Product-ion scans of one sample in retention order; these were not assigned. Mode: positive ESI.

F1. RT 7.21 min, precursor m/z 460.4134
strong (>30%): 443.3697 341.3389
medium (5-30%): 442.3725 340.7134 159.0844
weak (<5%): 441.5046

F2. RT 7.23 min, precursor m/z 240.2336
strong (>30%): 222.2382 134.1012 58.0259
medium (5-30%): 207.2495 205.2008 163.1774 155.0416 136.1745 109.0352 58.9756

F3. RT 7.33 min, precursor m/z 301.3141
strong (>30%): 283.3042 270.3296 269.3200
medium (5-30%): 284.3200 268.2947

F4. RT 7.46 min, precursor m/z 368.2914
strong (>30%): 309.3671 276.2846 275.2780 240.2361
medium (5-30%): 350.3754 331.3888 330.3951 274.2633 112.1262 91.0825

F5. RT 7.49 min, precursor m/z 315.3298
strong (>30%): 315.3294 270.2716
medium (5-30%): 269.2686

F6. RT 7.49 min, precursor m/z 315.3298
strong (>30%): 269.2802
medium (5-30%): 270.2776 268.3137

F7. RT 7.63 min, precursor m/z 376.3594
strong (>30%): 136.0225
medium (5-30%): 358.4132 284.3138 268.2458 239.2448 90.9915

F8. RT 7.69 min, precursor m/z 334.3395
strong (>30%): 241.2716 240.3055
medium (5-30%): 92.0451 91.1028

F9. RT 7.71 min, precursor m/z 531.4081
strong (>30%): 185.0781 184.0745
medium (5-30%): 186.0788

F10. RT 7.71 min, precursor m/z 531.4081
strong (>30%): 513.4400 512.4608 185.0609 184.0689
medium (5-30%): 186.0584

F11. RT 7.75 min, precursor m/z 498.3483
strong (>30%): 480.3522 479.3619 184.0690
medium (5-30%): 186.0441 185.0270 104.0796
weak (<5%): 478.3588 105.0643

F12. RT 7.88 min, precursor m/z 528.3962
strong (>30%): 184.0744 104.1075
medium (5-30%): 528.4027 511.3912
weak (<5%): 510.3867

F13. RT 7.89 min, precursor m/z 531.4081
strong (>30%): 184.0744 104.1076
medium (5-30%): 531.4078 512.3950 186.0788 185.0779 105.1108

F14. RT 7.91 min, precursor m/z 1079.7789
strong (>30%): 551.3846 492.3107 104.1076

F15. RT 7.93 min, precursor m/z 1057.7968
strong (>30%): 529.4030 184.0746 104.1077
medium (5-30%): 530.4062 511.3923

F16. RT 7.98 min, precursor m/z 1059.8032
strong (>30%): 531.4088 530.4064 529.4030 184.0747 104.1077
medium (5-30%): 512.3929 511.3922 186.0802 185.0781 105.1110

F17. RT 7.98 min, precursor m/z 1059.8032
strong (>30%): 531.4124 530.4234 529.4279
medium (5-30%): 634.5742 633.5693 632.4336 551.4907 513.4216 512.5056 511.4660

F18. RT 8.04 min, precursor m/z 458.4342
strong (>30%): 441.3451 102.0939
medium (5-30%): 440.4255 357.3738

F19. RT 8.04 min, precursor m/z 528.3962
strong (>30%): 510.4770 184.0610
medium (5-30%): 511.4771
weak (<5%): 509.5970

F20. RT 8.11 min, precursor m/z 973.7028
strong (>30%): 487.3398
medium (5-30%): 912.7385 469.3682 346.3663

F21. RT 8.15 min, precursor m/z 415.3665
strong (>30%): 357.2783
medium (5-30%): 398.3447 397.3474 356.3264

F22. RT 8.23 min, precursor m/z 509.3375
strong (>30%): 466.3194 448.3052
medium (5-30%): 491.3369
weak (<5%): 465.4899 448.9570

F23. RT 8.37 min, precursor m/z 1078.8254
strong (>30%): 1061.9348 1061.2749 1060.2312 997.1581 579.6516 423.3330 291.1638 289.1213 233.2948 230.9838

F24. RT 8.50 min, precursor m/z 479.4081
strong (>30%): 461.4776 421.3283
medium (5-30%): 462.4802 420.4089 419.3658 397.3173 311.1911 305.3507 283.2073 239.2065

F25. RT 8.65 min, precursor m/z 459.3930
strong (>30%): 442.3307 369.2461
medium (5-30%): 441.4160

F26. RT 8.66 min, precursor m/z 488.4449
strong (>30%): 470.2865 369.1890
medium (5-30%): 471.2039 469.3955 347.3276 345.1955 159.1002
weak (<5%): 427.2735 346.3411

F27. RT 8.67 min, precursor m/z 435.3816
strong (>30%): 417.4363 377.2890 353.4225 329.3572 285.3089 239.1452 177.1064
medium (5-30%): 416.4291 392.0414 133.1027

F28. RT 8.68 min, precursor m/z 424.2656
strong (>30%): 301.1462 225.1176
medium (5-30%): 329.1899 105.0383

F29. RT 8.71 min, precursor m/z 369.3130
strong (>30%): 280.3424 159.0990 128.0387
medium (5-30%): 351.0370 326.2866 311.3261 309.2580 308.3255 279.2162 254.1396

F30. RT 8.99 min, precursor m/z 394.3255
strong (>30%): 302.2261 268.3058
medium (5-30%): 377.3358 376.3825 358.3498 350.3490 144.1178
weak (<5%): 312.8665 266.3223 229.1880

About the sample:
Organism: Homo sapiens
Mass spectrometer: LTQ Orbitrap Velos
Treatment: viral protein N plasmid
Time: 48 h
Material: cells
Strain: HEK293T
Project: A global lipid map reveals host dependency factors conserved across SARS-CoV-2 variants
